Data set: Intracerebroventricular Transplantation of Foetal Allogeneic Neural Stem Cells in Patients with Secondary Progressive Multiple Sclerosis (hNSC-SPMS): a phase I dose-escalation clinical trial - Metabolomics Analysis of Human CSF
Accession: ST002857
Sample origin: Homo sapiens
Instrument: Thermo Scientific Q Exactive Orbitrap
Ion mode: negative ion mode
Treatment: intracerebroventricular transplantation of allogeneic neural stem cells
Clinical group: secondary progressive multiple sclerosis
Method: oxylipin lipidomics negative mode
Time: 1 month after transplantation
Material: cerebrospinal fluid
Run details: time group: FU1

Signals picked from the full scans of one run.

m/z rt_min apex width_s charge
250.1199 1.50 2.2e4 11 -
228.0889 1.50 2.1e4 4 -
118.9316 1.51 2.0e4 19 -
144.0656 1.51 3.5e4 84 -
214.0246 1.51 2.4e4 4 -
152.0820 1.52 4.1e4 69 -
166.0865 1.52 3.4e4 143 -
283.9479 1.52 2.9e4 6 -
329.8590 1.52 2.5e4 6 -
173.0713 1.52 2.0e4 6 -
192.9283 1.53 7.7e4 125 -
143.0816 1.53 3.7e4 58 -
180.9119 1.53 2.0e4 3 -
127.0866 1.53 2.1e5 65 -
193.0977 1.53 3.9e4 66 -
255.1352 1.53 3.2e4 66 -
192.1137 1.54 4.3e4 66 -
264.1356 1.54 2.0e4 4 -
283.2645 1.54 2.0e4 3 -
132.0656 1.55 3.2e4 49 -
155.9019 1.55 2.5e4 18 -
137.0710 1.55 2.0e5 72 -
208.1088 1.55 8.1e4 65 -
151.0867 1.55 5.7e4 68 -
184.0973 1.55 2.9e4 52 -
181.0612 1.55 2.4e4 23 -
260.1155 1.55 2.0e4 6 -
198.0880 1.56 4.2e4 66 -
246.1251 1.56 2.0e4 4 -
197.9019 1.57 2.4e4 21 -
118.9315 1.57 2.0e4 6 -
225.8971 1.58 2.4e4 21 -
169.0507 1.58 2.0e4 4 -
155.8924 1.58 2.0e4 20 -
122.0236 1.59 2.4e4 34 -
156.9985 1.59 2.4e4 11 -
263.1517 1.59 2.1e4 6 -
124.0393 1.59 6.2e4 68 -
131.0604 1.59 4.4e4 69 -
136.8932 1.59 3.9e4 2 -
212.1038 1.59 3.2e4 56 -
141.0295 1.59 2.8e4 51 -
251.1151 1.59 2.4e4 27 -
129.0294 1.59 2.0e4 8 -
220.1090 1.60 6.9e4 67 -
584.1390 1.60 2.2e4 12 -
257.1759 1.60 2.1e4 15 -
142.0611 1.60 2.1e4 9 -
202.9645 1.60 2.1e4 7 -
239.1400 1.60 2.1e4 18 -
170.0927 1.61 5.2e4 60 -
181.0976 1.61 7.7e4 74 -
153.1024 1.61 7.5e4 73 -
157.0610 1.61 4.5e4 67 -
140.0819 1.61 3.1e4 68 -
164.0821 1.62 1.8e5 69 -
196.1087 1.62 6.1e4 65 -
241.1194 1.62 3.9e4 60 -
146.0813 1.62 3.8e4 60 -
297.9009 1.62 2.3e4 6 -
167.0455 1.62 2.2e4 2 -
141.0547 1.62 2.1e4 8 -
229.0686 1.62 2.0e4 15 -
194.0930 1.63 1.2e5 65 -
183.0769 1.63 6.6e4 69 -
197.0927 1.63 5.7e4 72 -
136.8934 1.63 3.5e4 4 -
198.9359 1.63 2.6e4 52 -
223.1086 1.63 2.4e4 41 -
267.0726 1.63 2.1e4 2 -
165.0661 1.63 9.6e4 66 -
585.9818 1.63 2.1e4 12 -
125.0709 1.64 2.1e5 66 -
126.0549 1.64 1.5e5 72 -
149.0711 1.64 1.5e5 70 -
141.0659 1.64 9.2e4 71 -
129.0658 1.64 3.9e4 60 -
127.0138 1.64 3.3e4 84 -
250.1199 1.64 2.2e4 13 -
397.8888 1.64 2.1e4 8 -
160.8411 1.64 2.0e4 14 -
179.0707 1.65 2.5e4 44 -
327.9743 1.65 2.1e4 6 -
323.8847 1.65 2.1e4 4 -
152.0708 1.65 3.4e4 68 -
365.8882 1.65 2.0e4 5 -
105.0445 1.66 7.6e4 70 -
112.9980 1.66 2.7e4 134 -
187.0064 1.67 2.2e5 12 -
200.0824 1.67 2.2e4 3 -
235.9260 1.68 1.4e5 68 -
188.0824 1.68 6.9e4 67 -
205.0979 1.68 2.5e4 62 -
186.0666 1.68 2.2e4 19 -
107.0602 1.68 2.2e4 8 -
180.1135 1.68 2.1e4 11 -
239.9030 1.69 5.8e4 60 -
222.0883 1.69 4.0e4 63 -
210.0881 1.69 3.7e4 64 -
185.0925 1.69 3.0e4 62 -
172.0509 1.69 2.7e4 29 -
202.9645 1.69 2.3e4 8 -
167.0818 1.69 1.0e5 71 -
191.0568 1.69 3.6e4 24 -
191.0820 1.69 3.5e4 65 -
209.0929 1.69 3.2e4 67 -
195.0883 1.69 2.5e4 24 -
196.0723 1.69 2.1e4 21 -
213.1130 1.69 2.1e4 4 -
214.0983 1.69 2.0e4 2 -
207.9308 1.70 1.5e5 62 -
143.0703 1.70 8.8e4 185 -
119.0337 1.70 6.9e4 21 -
218.0933 1.70 3.8e4 62 -
156.0658 1.70 3.6e4 66 -
224.1038 1.70 3.5e4 61 -
195.0770 1.70 3.4e4 65 -
163.0506 1.70 2.5e4 33 -
266.1513 1.70 2.4e4 12 -
248.1154 1.70 2.3e4 15 -
156.0769 1.70 2.3e4 27 -
245.9833 1.70 2.0e4 3 -
171.0768 1.71 3.7e4 65 -
307.8561 1.71 3.1e4 44 -
211.1085 1.71 2.7e4 65 -
238.1197 1.71 2.6e4 52 -
246.1249 1.71 2.3e4 11 -
136.8932 1.71 3.5e4 4 -
309.8566 1.71 2.6e4 25 -
596.0104 1.71 2.2e4 17 -
135.0189 1.71 2.1e4 12 -
176.0822 1.72 1.1e5 69 -
115.0289 1.72 2.0e4 2 -
205.0726 1.73 3.5e4 26 -
210.1244 1.73 3.3e4 64 -
223.1198 1.73 3.1e4 59 -
136.0157 1.73 2.5e4 4 -
150.0663 1.73 3.0e5 69 1
138.0550 1.73 1.3e5 68 -
111.0551 1.73 5.8e4 69 -
169.0611 1.73 4.3e4 67 -
236.1041 1.73 4.2e4 63 -
161.0712 1.73 3.8e4 66 -
274.1314 1.73 2.5e4 29 -
145.0761 1.73 2.1e4 5 -
153.0660 1.74 9.6e4 69 -
151.0391 1.74 3.7e4 12 -
209.1041 1.74 3.2e4 63 -
257.9137 1.74 2.8e4 21 -
176.0459 1.74 2.8e4 28 -
237.0992 1.74 2.6e4 25 -
155.8924 1.74 2.2e4 10 -
247.1201 1.74 5.1e4 65 -
183.9122 1.74 3.7e4 44 -
206.0931 1.75 9.3e4 65 -
147.0554 1.75 7.6e4 69 -
179.0819 1.75 7.0e4 69 -
190.0617 1.75 2.7e4 33 -
129.0294 1.75 2.0e4 10 -
213.0882 1.75 2.0e4 16 -
277.1308 1.75 2.0e4 8 -
180.0772 1.76 7.6e4 65 -
192.0773 1.76 6.7e4 64 -
137.0458 1.76 2.9e4 23 -
117.0446 1.76 2.7e4 59 -
214.0733 1.76 2.6e4 23 -
174.0773 1.76 2.5e4 29 -
263.1153 1.76 2.3e4 21 -
116.0341 1.76 2.3e4 36 -
149.0539 1.76 2.0e4 5 -
310.8546 1.77 3.1e4 52 -
149.0347 1.77 2.9e4 33 -
181.0723 1.77 2.1e4 11 -
235.9444 1.78 1.2e5 70 -
163.0869 1.78 7.5e4 67 -
145.9298 1.78 4.2e4 68 -
204.0775 1.78 3.4e4 64 -
190.0729 1.78 3.3e4 33 -
155.9019 1.78 2.1e4 23 -
135.0553 1.78 8.8e4 67 -
182.0928 1.78 8.4e4 68 -
168.0771 1.78 7.0e4 65 -
235.1200 1.78 5.7e4 63 -
179.0930 1.78 3.8e4 64 -
108.0554 1.78 2.7e4 27 -
122.0712 1.78 2.7e4 61 -
275.1515 1.78 2.5e4 60 -
217.0726 1.78 2.3e4 16 -
262.1311 1.78 2.2e4 11 -
281.9685 1.78 2.2e4 11 -
123.0552 1.79 2.2e5 74 -
202.0982 1.79 5.7e4 67 -
168.1135 1.79 5.0e4 65 -
129.0447 1.79 2.8e4 61 -
196.9714 1.79 2.2e4 4 -
213.1242 1.79 2.1e4 6 -
208.0724 1.79 2.0e4 13 -
221.1042 1.80 6.2e4 63 -
164.9304 1.80 4.3e4 35 -
231.0882 1.80 3.0e4 37 -
281.9050 1.80 2.1e4 53 -
150.0299 1.80 3.3e4 33 -
260.1155 1.80 2.7e4 21 -
281.9502 1.80 2.7e4 37 -
235.9182 1.80 2.1e4 5 -
147.9202 1.81 7.4e4 103 -
256.1205 1.81 2.6e4 31 -
202.0729 1.82 4.1e4 29 -
196.8942 1.82 3.8e4 70 -
135.0665 1.82 3.0e4 64 -
258.1361 1.82 2.5e4 16 -
158.0351 1.82 2.5e4 23 -
180.9233 1.82 2.2e4 7 -
183.0664 1.82 3.2e4 43 -
199.0618 1.82 2.8e4 34 -
327.9742 1.82 2.6e4 25 -
121.0508 1.83 1.5e5 32 -
159.0668 1.83 1.3e5 32 -
190.0980 1.83 8.9e4 68 -
138.0662 1.83 8.6e4 67 -
119.0603 1.83 5.2e4 72 -
134.0713 1.83 4.4e4 68 -
161.0825 1.83 4.1e4 37 -
103.0136 1.83 2.0e4 17 -
213.0253 1.83 2.0e4 11 -
259.1199 1.84 3.5e4 65 -
232.1202 1.84 3.1e4 30 -
212.0937 1.84 2.4e4 14 -
114.0741 1.84 2.0e4 30 -
146.9224 1.85 9.0e4 43 -
146.0714 1.85 8.9e4 67 -
147.9566 1.85 3.9e4 79 -
149.9359 1.86 1.3e5 87 -
215.0929 1.86 6.9e4 86 -
130.0400 1.86 3.1e5 70 1
146.9603 1.86 1.6e5 81 -
131.0354 1.86 1.5e5 30 -
107.0350 1.86 1.2e5 28 -
198.0780 1.86 4.0e4 22 -
226.0066 1.86 3.0e4 3 -
118.9650 1.86 3.0e4 59 -
228.0889 1.86 2.9e4 24 -
118.9315 1.86 2.8e4 77 -
218.1044 1.86 2.7e4 37 -
323.8846 1.86 2.3e4 38 -
162.0777 1.86 2.2e4 7 -
210.0781 1.86 2.1e4 12 -
132.0556 1.87 2.2e5 66 -
225.0074 1.87 2.1e5 4 -
147.0667 1.87 1.2e5 32 -
171.0668 1.87 1.1e5 29 -
217.1092 1.87 1.1e5 64 -
191.0933 1.87 1.0e5 37 -
203.0934 1.87 1.0e5 65 -
193.9262 1.87 1.0e5 88 -
144.0557 1.87 8.4e4 32 -
186.0779 1.87 5.7e4 25 -
185.0817 1.87 5.6e4 99 -
156.0558 1.87 4.7e4 31 -
165.0773 1.87 4.1e4 32 -
230.1045 1.87 3.6e4 33 -
158.0715 1.87 3.6e4 32 -
249.1357 1.87 3.1e4 63 -
204.0887 1.87 3.0e4 26 -
121.0589 1.87 2.7e4 59 -
242.1046 1.87 2.5e4 27 -
174.8865 1.87 2.4e4 19 -
154.9273 1.87 2.3e4 4 -
169.0504 1.87 2.2e4 34 -
270.1362 1.87 2.1e4 11 -
184.0620 1.87 2.1e4 10 -
214.0983 1.87 2.0e4 12 -
145.0761 1.87 2.0e4 9 -
193.1089 1.88 3.9e4 63 -
244.1203 1.88 3.7e4 33 -
174.8632 1.88 2.6e4 37 -
197.0816 1.88 2.5e4 42 -
180.1135 1.88 2.0e4 8 -
117.9274 1.88 3.0e5 150 -
160.0871 1.88 2.5e4 22 -
205.1091 1.89 9.9e4 64 -
204.1138 1.89 5.3e4 65 -
219.1249 1.89 3.6e4 60 -
200.0935 1.89 3.1e4 27 -
255.0877 1.89 2.9e4 6 -
190.9493 1.89 2.6e4 51 -
245.1040 1.90 3.8e4 41 -
175.8609 1.90 2.5e4 27 -
144.9224 1.90 4.7e4 104 -
114.9329 1.91 9.2e4 126 -
263.1516 1.91 2.1e4 22 -
118.9257 1.92 8.7e4 70 -
213.0773 1.92 3.1e4 77 -
397.8888 1.92 2.2e4 20 -
191.9467 1.92 4.9e4 130 -
136.8935 1.92 4.1e4 57 -
231.1249 1.92 4.1e4 62 -
154.0976 1.92 4.0e4 66 -
140.0581 1.92 3.0e4 64 -
280.9896 1.92 2.4e4 48 -
237.1357 1.92 2.0e4 12 -
152.9672 1.93 2.5e4 2 -
328.9041 1.93 2.5e4 37 -
157.0861 1.94 1.6e5 10 -
243.0181 1.94 6.6e4 4 -
118.0498 1.94 5.7e4 69 -
176.0922 1.94 4.7e4 60 -
273.1352 1.94 3.0e4 66 -
200.1287 1.94 2.3e4 4 -
257.9137 1.94 2.1e4 13 -
262.1562 1.94 2.0e4 4 -
225.0738 1.95 2.2e4 5 -
154.9952 1.96 2.2e4 82 -
132.9223 1.98 7.1e4 87 -
387.1665 1.98 3.7e4 6 -
317.1609 1.98 3.3e4 4 -
345.1557 2.02 1.1e5 4 -
273.0983 2.02 4.1e4 21 -
155.1068 2.02 3.5e4 18 -
288.0893 2.05 2.2e4 2 -
224.0928 2.06 2.8e4 18 -
127.0753 2.06 2.0e4 32 -
297.1345 2.07 5.3e4 7 -
343.1400 2.08 4.9e4 4 -
375.1664 2.08 2.3e4 5 -
212.1288 2.08 4.7e4 5 -
178.9932 2.08 2.1e4 11 -
118.9256 2.10 7.6e4 4 -
255.0874 2.10 2.4e4 15 -
236.9121 2.11 2.1e4 20 -
417.1773 2.12 3.8e4 4 -
231.9314 2.12 3.0e4 144 -
249.9782 2.12 1.1e5 9 -
261.1356 2.12 4.2e4 76 -
215.0094 2.13 4.6e4 148 -
269.1033 2.14 3.7e4 6 -
589.3446 2.14 2.2e4 2 -
299.9347 2.14 1.2e5 6 -
281.9686 2.14 6.7e4 7 -
301.9317 2.14 4.8e4 6 -
633.3711 2.14 3.4e4 2 -
255.1241 2.14 3.0e4 26 -
487.1826 2.14 2.8e4 2 -
335.8886 2.14 2.6e4 5 -
204.9660 2.14 2.3e4 104 -
247.9633 2.15 7.0e4 5 -
310.9630 2.15 5.7e4 6 -
227.0156 2.15 5.4e4 4 -
307.9684 2.15 4.1e4 5 -
127.0389 2.15 3.7e4 82 -
271.1191 2.15 3.3e4 32 -
326.9255 2.15 2.9e4 5 -
305.9692 2.15 2.5e4 2 -
316.9482 2.15 2.4e4 60 -
315.9292 2.15 2.3e4 4 -
345.9586 2.15 2.3e4 4 -
256.9336 2.15 2.0e4 3 -
255.0108 2.16 2.2e5 4 -
382.0054 2.16 1.1e5 3 1
310.9314 2.16 8.6e4 4 -
229.1090 2.16 7.4e4 79 -
243.1238 2.16 7.2e4 12 -
253.0150 2.16 6.8e4 4 -
419.9775 2.16 6.4e4 3 1
223.9739 2.16 5.4e4 4 -
355.0473 2.16 5.4e4 3 -
375.0535 2.16 5.1e4 3 -
308.9305 2.16 5.0e4 3 -
265.9654 2.16 4.0e4 3 -
150.0119 2.16 3.6e4 11 -
169.0862 2.16 3.4e4 80 -
306.9307 2.16 3.0e4 3 -
291.9031 2.16 3.0e4 5 -
499.9495 2.16 2.9e4 4 -
229.0114 2.16 2.8e4 4 -
312.9345 2.16 2.7e4 3 -
285.1347 2.16 2.6e4 24 -
212.0451 2.16 2.2e4 2 -
264.9659 2.16 2.7e5 5 -
211.0460 2.16 2.1e5 3 -
431.9615 2.16 1.4e5 5 1
281.0101 2.16 1.3e5 5 -
166.0433 2.16 1.1e5 35 1
255.2330 2.16 1.1e5 102 -
220.9755 2.16 1.0e5 4 -
307.9479 2.16 9.6e4 4 -
451.9883 2.16 9.0e4 3 1
267.9641 2.16 7.1e4 3 -
407.9843 2.16 5.6e4 3 -
254.9368 2.16 5.3e4 5 -
307.9320 2.16 4.9e4 3 -
304.9327 2.16 4.4e4 3 -
241.1084 2.16 4.1e4 45 -
225.1129 2.16 3.6e4 21 -
211.0973 2.16 3.4e4 17 -
677.3973 2.16 3.4e4 3 -
313.1294 2.16 2.6e4 20 -
381.0263 2.16 2.2e4 4 -
357.1556 2.16 2.2e4 13 -
249.0743 2.16 2.0e4 3 -
